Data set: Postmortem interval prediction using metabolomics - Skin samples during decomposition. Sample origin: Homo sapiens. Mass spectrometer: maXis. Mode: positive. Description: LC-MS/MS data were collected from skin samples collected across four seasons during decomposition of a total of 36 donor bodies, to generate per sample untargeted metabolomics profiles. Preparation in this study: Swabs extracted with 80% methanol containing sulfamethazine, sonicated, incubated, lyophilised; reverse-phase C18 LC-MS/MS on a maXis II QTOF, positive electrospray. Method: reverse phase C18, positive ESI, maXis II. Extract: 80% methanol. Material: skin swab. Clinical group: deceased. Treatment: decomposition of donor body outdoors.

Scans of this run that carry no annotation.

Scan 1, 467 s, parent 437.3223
144.060 17
191.179 21
207.130 19
239.131 29
265.225 18
311.273 81
327.236 21
365.322 20
435.292 26
437.320 100

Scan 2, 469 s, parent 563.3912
189.126 18
207.133 100
251.130 42
265.251 34
266.125 18
267.152 26
283.263 70
298.131 20
561.401 72
563.385 86

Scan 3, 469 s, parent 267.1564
91.062 4
95.083 8
163.146 7
194.057 3
247.249 8
248.229 6
249.143 8
265.200 9
265.243 17
267.155 100

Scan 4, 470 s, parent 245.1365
124.067 15
124.093 14
164.891 4
174.078 10
184.162 9
185.140 8
189.111 42
203.028 9
232.840 9
245.133 100

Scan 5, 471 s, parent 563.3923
147.121 14
179.099 13
189.152 16
207.140 15
243.118 14
265.245 18
298.146 16
477.289 16
561.391 41
563.395 100

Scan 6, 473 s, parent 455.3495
145.101 63
191.143 57
205.198 62
211.152 56
233.191 56
277.224 59
353.165 56
427.357 67
439.358 78
453.337 100

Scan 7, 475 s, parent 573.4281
179.112 5
243.103 4
261.095 9
293.217 4
337.097 6
365.126 6
366.149 5
570.463 5
571.423 8
573.433 100

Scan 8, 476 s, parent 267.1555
95.091 12
112.895 4
165.163 11
177.075 9
249.155 15
267.154 100

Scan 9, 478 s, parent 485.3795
153.073 3
193.119 3
285.236 4
382.345 4
467.357 4
469.337 4
482.364 8
483.324 4
483.383 6
485.377 100

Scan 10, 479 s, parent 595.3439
184.079 8
184.124 8
279.218 10
280.192 8
296.235 16
575.461 12
593.316 47
593.396 14
593.427 12
595.336 100

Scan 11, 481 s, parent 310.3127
95.086 29
114.086 39
121.091 30
206.193 37
233.088 72
249.189 18
293.141 56
293.202 100
298.917 25
308.138 71

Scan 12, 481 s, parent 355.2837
147.072 11
155.101 14
183.139 15
190.133 10
313.278 11
331.246 10
331.308 73
336.333 8
353.310 40
355.279 100

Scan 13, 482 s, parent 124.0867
84.046 11
124.089 100

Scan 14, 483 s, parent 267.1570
97.107 27
125.060 18
168.117 14
185.099 14
207.109 23
221.188 8
233.172 12
251.124 25
251.182 6
267.154 100

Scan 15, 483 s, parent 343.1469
95.087 5
105.032 18
139.147 5
163.016 9
163.072 100
164.055 6
164.084 12
165.160 6
288.176 6
341.269 11

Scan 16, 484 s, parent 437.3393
173.134 1
175.147 1
199.142 1
215.146 2
231.147 2
389.278 1
419.314 2
420.324 1
435.328 2
437.340 100

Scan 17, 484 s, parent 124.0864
123.094 18
123.118 11
124.085 100
124.190 7

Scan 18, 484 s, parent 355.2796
111.114 42
127.094 45
185.161 41
199.156 45
222.012 47
319.299 41
331.306 100
333.302 45
336.170 60
353.189 43

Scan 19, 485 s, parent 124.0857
123.079 12
124.046 19
124.088 100
124.204 6

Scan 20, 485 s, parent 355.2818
96.046 11
153.123 11
222.056 12
243.210 12
252.216 9
280.237 14
331.299 18
337.297 10
353.256 19
355.281 100

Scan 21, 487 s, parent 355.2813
99.065 14
111.117 19
213.153 13
222.057 29
295.315 14
313.309 24
331.293 18
336.305 16
337.297 15
355.277 100

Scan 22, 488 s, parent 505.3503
97.016 13
151.099 11
169.074 14
185.099 10
333.306 11
457.365 15
502.371 18
503.358 10
503.402 32
505.351 100

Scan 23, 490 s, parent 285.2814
83.081 100
165.074 57
182.171 93
219.202 89
266.263 66
269.196 66

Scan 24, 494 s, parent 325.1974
168.141 14
229.200 9
242.203 14
267.219 10
293.286 13
305.284 10
322.756 10
323.194 14
325.197 100

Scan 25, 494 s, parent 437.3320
95.050 65
95.086 58
109.099 72
165.087 57
243.171 66
247.167 100
255.235 56
269.226 61
271.214 54
295.211 74

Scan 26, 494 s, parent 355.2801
98.099 10
101.036 9
149.103 10
313.291 6
322.193 9
332.302 10
333.305 6
350.264 6
353.272 13
355.284 100

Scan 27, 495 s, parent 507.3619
161.101 7
181.103 7
195.065 7
229.146 9
249.191 7
313.258 8
455.359 7
505.350 13
505.428 7
507.364 100

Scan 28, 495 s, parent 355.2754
85.047 11
123.115 5
157.101 10
222.051 18
263.227 7
331.302 8
350.302 8
353.229 5
353.286 8
355.277 100

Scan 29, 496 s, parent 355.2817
113.131 21
171.177 18
211.204 23
238.110 22
265.266 26
269.263 21
308.075 21
331.277 16
353.208 14
353.361 100

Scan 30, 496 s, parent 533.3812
195.100 41
222.988 30
251.105 31
275.225 29
282.296 34
301.182 30
340.301 29
513.380 33
531.389 100
531.828 30

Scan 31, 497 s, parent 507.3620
195.081 25
195.128 15
217.197 16
253.134 16
276.176 17
401.358 20
451.344 22
505.342 41
505.388 31
507.356 100

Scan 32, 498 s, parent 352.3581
198.191 5
205.176 4
212.187 3
213.124 5
222.050 4
240.234 8
241.138 3
315.202 4
331.315 5
352.355 100

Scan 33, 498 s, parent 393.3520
95.087 87
96.093 67
97.106 84
139.082 91
139.118 80
146.106 71
158.090 100
159.121 66
201.171 100
261.142 67

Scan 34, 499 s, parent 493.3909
119.091 41
135.081 44
191.121 41
235.127 78
267.170 43
355.290 47
383.321 61
457.302 41
475.377 67
491.368 100

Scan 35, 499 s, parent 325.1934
95.088 54
137.061 64
195.167 90
204.228 51
248.241 54
269.118 41
269.140 71
289.149 76
323.154 86
323.178 100

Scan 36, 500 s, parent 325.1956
85.089 13
97.100 11
139.117 9
141.162 10
153.112 8
157.126 10
167.121 6
177.164 7
323.149 9
325.194 100

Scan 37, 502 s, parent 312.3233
116.104 7
143.110 6
175.144 4
268.138 3
293.203 4
294.226 5
312.322 100

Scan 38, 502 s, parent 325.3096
93.070 71
97.064 61
117.070 63
127.108 85
149.117 89
167.131 61
195.179 73
199.171 100
233.240 72
281.291 74

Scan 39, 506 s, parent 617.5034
105.069 8
183.206 7
319.226 22
365.134 8
387.332 15
427.351 13
599.460 11
615.390 9
615.478 27
617.508 100

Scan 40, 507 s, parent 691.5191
203.107 14
241.110 17
281.126 20
297.084 15
319.231 14
437.279 15
573.382 15
601.341 21
689.471 85
689.508 100

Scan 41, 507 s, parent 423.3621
127.080 17
180.991 60
187.150 28
205.159 21
217.169 17
231.200 18
241.195 25
245.215 20
421.352 30
423.357 100

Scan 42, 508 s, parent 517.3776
82.916 11
135.083 11
221.124 9
233.110 20
238.148 9
261.093 9
261.145 100
341.203 15
514.431 17
515.354 10

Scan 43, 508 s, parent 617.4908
229.153 22
236.169 21
319.231 51
320.220 28
321.231 26
333.318 24
529.339 31
600.433 24
615.449 58
615.499 100

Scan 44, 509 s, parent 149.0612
105.025 16
149.062 100

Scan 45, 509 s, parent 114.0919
92.056 18
114.091 100

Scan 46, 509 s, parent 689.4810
233.175 21
320.235 10
375.253 14
377.182 11
561.356 18
573.363 19
574.371 10
686.500 12
687.476 38
689.485 100

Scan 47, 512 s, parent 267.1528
120.041 9
171.121 12
249.146 17
267.154 100

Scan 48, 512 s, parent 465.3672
111.084 14
151.071 11
291.231 11
307.195 11
417.359 14
419.379 13
423.299 18
445.332 11
463.392 11
465.363 100

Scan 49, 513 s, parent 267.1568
127.055 52
155.143 83
187.147 24
189.158 80
207.083 52
209.128 100
249.153 91
265.146 99

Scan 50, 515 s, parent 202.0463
87.027 12
202.049 100

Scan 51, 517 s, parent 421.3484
180.971 100
203.125 55
203.143 57
217.192 99
237.043 59
243.154 57
325.259 62
327.182 76
347.254 58
359.349 56

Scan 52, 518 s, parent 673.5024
208.097 11
261.109 14
291.159 11
305.248 15
319.231 13
335.219 12
337.236 11
339.285 12
671.410 24
671.484 100

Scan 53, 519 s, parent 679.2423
227.133 6
337.103 75
338.088 10
365.135 100
366.141 30
367.131 5
399.247 5
676.512 6
677.422 9
677.512 8

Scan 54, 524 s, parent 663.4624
327.082 57
383.131 29
439.203 38
495.265 59
496.273 26
551.310 25
551.334 28
607.387 38
661.468 30
663.460 100

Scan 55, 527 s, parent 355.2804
109.102 9
159.106 10
173.134 9
218.201 8
231.062 8
299.235 10
353.276 13
353.317 10
353.348 9
355.279 100

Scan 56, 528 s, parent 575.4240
263.084 23
265.243 30
295.209 28
296.227 24
317.171 100
319.188 95
337.109 83
365.134 73
541.464 23
573.402 75

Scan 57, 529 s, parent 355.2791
85.998 10
95.086 12
153.118 11
183.115 8
263.243 9
272.157 10
339.313 7
353.260 7
353.296 9
355.274 100

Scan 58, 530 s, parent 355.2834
99.117 37
240.129 35
243.218 100
337.338 71
344.068 35

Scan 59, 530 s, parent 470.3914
95.087 6
177.128 9
195.137 10
197.139 9
215.146 9
394.356 8
429.373 100
430.314 7
430.368 35
451.391 8

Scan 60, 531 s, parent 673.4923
335.174 7
335.213 8
377.265 5
377.308 6
391.249 10
411.384 8
417.209 7
583.398 6
671.483 32
673.495 100

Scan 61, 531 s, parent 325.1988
135.070 9
155.181 7
234.189 10
282.273 6
325.200 100

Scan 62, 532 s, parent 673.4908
319.222 16
325.287 16
335.143 19
335.221 28
377.313 15
583.400 42
653.476 30
670.503 20
671.348 19
671.484 100

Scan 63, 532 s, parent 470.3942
177.136 13
257.195 14
270.227 14
357.336 12
411.361 23
429.376 100
430.387 39
467.374 18
468.351 22
468.384 31

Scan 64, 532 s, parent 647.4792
229.203 9
275.201 8
291.094 8
291.191 8
335.186 13
337.105 100
362.237 9
391.222 8
456.369 8
645.461 21

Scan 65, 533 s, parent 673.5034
335.177 7
335.216 20
337.281 7
391.240 12
418.257 8
583.394 27
584.410 6
653.458 7
671.490 51
673.503 100

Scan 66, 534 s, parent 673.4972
139.039 3
335.216 8
336.204 3
391.234 3
391.255 3
418.266 3
583.388 4
671.366 3
671.489 17
673.500 100

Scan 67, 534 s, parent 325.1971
161.877 4
233.131 12
257.046 8
274.905 4
307.019 8
325.198 100

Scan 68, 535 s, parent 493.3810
95.088 14
97.108 14
163.114 14
197.162 15
240.243 13
244.176 14
309.065 11
392.223 12
475.316 13
493.386 100

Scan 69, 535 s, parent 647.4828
169.047 11
331.186 12
333.296 12
335.205 18
337.100 100
392.231 13
505.361 17
631.489 18
645.470 41
647.476 71

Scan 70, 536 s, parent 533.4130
97.105 11
101.056 12
121.081 12
154.083 11
185.142 10
249.113 10
449.303 12
489.714 11
531.367 37
533.419 100

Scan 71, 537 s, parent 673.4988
333.196 4
335.220 6
336.223 5
338.233 3
391.238 10
573.341 4
670.479 4
671.430 7
671.491 19
673.500 100

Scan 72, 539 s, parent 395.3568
81.056 63
81.075 59
93.067 64
127.111 45
159.114 100
171.127 63
185.140 45
225.172 47
241.198 45
393.209 75

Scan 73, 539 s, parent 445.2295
95.085 15
137.955 14
181.083 26
234.034 18
259.036 15
315.105 20
404.360 15
442.371 15
443.335 81
445.225 100

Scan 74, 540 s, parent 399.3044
167.177 6
337.114 6
397.179 7
397.266 7
397.305 9
397.346 5
397.378 14
399.309 100

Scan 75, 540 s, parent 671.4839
115.079 18
174.157 17
333.195 14
339.292 14
389.225 27
401.237 16
668.556 17
669.455 20
669.539 15
671.489 100

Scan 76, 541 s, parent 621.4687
195.129 13
200.165 12
313.230 13
413.380 12
491.310 17
605.477 14
619.406 29
619.443 40
619.502 17
621.474 100

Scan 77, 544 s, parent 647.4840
285.245 8
337.041 9
337.103 100
339.290 10
405.257 6
517.322 10
559.389 8
631.448 7
645.474 16
647.478 95

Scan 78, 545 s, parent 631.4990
175.139 18
247.176 16
277.196 20
291.079 12
339.287 27
375.209 13
613.494 18
628.467 18
629.263 12
631.490 100

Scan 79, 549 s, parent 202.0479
106.057 5
202.044 100

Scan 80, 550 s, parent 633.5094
277.199 31
339.283 57
340.291 28
351.253 52
352.241 27
493.390 25
615.488 29
616.495 38
631.490 100
633.503 95

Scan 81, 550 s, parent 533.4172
107.086 9
199.171 11
200.162 10
219.160 8
265.246 8
349.257 10
517.391 8
531.341 11
531.390 30
533.424 100

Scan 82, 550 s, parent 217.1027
183.095 18
217.101 100

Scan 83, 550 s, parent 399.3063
124.086 10
231.202 9
271.239 11
323.169 10
327.216 14
335.161 12
381.259 12
397.299 10
397.368 12
399.304 100

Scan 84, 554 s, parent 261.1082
123.033 100
230.840 87
235.073 48

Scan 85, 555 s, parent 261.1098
100.870 66
171.796 53
209.154 100
217.069 56
243.193 53

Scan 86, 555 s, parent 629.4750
229.112 48
233.182 100
277.221 38
311.257 39
319.195 46
325.208 40
337.118 36
365.104 43
611.379 53
627.492 38

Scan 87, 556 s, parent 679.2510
283.257 4
337.104 50
338.101 6
365.069 9
365.134 100
366.137 25
367.135 3
676.434 3
676.528 4
677.527 6

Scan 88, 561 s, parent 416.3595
84.096 16
103.041 18
151.075 17
152.083 20
161.082 15
175.091 17
177.089 23
191.076 16
191.106 30
416.359 100

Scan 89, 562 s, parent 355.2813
121.093 7
177.100 7
223.060 6
233.223 11
279.228 8
281.211 8
331.170 5
353.176 6
353.259 8
355.280 100

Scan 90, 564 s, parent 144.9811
121.968 100
122.965 14

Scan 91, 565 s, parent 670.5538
323.256 56
337.270 45
339.290 100
365.136 39
366.136 34
493.360 35
494.393 36
601.500 33
620.530 33
667.527 56

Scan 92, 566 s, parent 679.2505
283.263 12
337.102 48
338.105 10
365.133 100
366.135 18
367.149 3
675.521 7
676.515 13
676.602 5
677.521 10

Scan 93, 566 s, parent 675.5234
283.261 34
307.263 17
323.252 13
337.105 48
365.131 100
545.300 11
545.339 20
545.391 10
672.502 9
673.516 10

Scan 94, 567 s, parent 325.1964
246.181 6
256.274 11
269.140 10
279.891 15
325.197 100

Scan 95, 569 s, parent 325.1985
121.102 15
121.998 5
181.074 13
194.823 13
201.129 14
277.203 21
291.199 11
323.175 15
323.201 17
325.202 100

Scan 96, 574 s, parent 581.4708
181.161 9
241.082 10
263.225 10
299.257 9
315.271 10
337.105 12
413.254 11
579.462 17
579.504 9
581.472 100

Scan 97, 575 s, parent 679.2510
283.222 8
283.264 20
337.102 52
338.107 15
365.134 100
366.139 18
367.135 4
676.615 6
677.534 6
677.605 5

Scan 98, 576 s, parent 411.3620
97.056 72
160.125 50
163.102 100
163.124 88
175.113 63
176.120 65
193.124 76
275.267 65
301.271 83
393.337 52

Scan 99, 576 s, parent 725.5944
99.083 23
159.134 15
175.131 28
233.170 31
307.273 14
369.235 14
664.432 14
722.548 18
723.582 18
725.586 100

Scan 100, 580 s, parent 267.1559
180.006 10
209.111 15
249.136 11
267.154 100

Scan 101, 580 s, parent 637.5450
119.074 43
256.176 38
285.276 37
307.267 41
323.138 39
339.298 98
353.262 61
617.498 52
634.463 40
635.538 100

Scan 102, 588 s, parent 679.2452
283.253 3
337.104 37
338.102 10
339.116 2
365.133 100
366.131 20
367.138 5
676.572 3
677.574 3
677.606 3

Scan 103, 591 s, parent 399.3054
111.083 12
149.131 19
217.186 14
235.139 13
310.960 12
311.166 14
369.207 13
381.391 16
397.384 13
399.304 100

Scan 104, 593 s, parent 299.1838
143.080 16
183.128 22
212.241 3
253.171 6
299.182 100

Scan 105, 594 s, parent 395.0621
172.972 12
219.109 11
226.116 14
245.227 17
337.104 100
338.076 18
377.291 14
377.339 10
393.211 13
393.238 14

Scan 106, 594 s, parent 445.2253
101.057 7
154.072 6
179.074 9
259.043 9
315.093 9
316.943 6
389.164 6
443.281 8
443.333 33
445.227 100

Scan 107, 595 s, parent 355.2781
172.097 3
212.995 7
221.082 7
297.001 5
297.135 8
310.869 3
312.150 3
353.300 5
355.282 100

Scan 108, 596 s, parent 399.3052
101.074 18
128.950 18
158.970 12
184.887 18
206.894 15
264.930 15
397.243 14
399.302 100

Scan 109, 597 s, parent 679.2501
157.009 4
336.935 6
337.100 46
338.076 4
338.105 10
340.105 4
364.968 4
365.049 6
365.133 100
366.137 37

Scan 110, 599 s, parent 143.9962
103.949 35
105.035 37
114.952 21
116.975 73
117.966 28
121.962 100
122.019 28
130.943 26
132.971 40
133.959 23

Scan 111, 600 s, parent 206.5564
81.946 22
102.966 18
105.033 100
119.091 18
125.984 20
143.996 37
160.988 17
161.991 17
162.011 48
189.113 18

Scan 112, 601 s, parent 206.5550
84.961 19
90.941 16
101.061 19
105.034 100
106.034 17
143.994 17
144.982 17
159.974 16
187.120 17
197.012 23
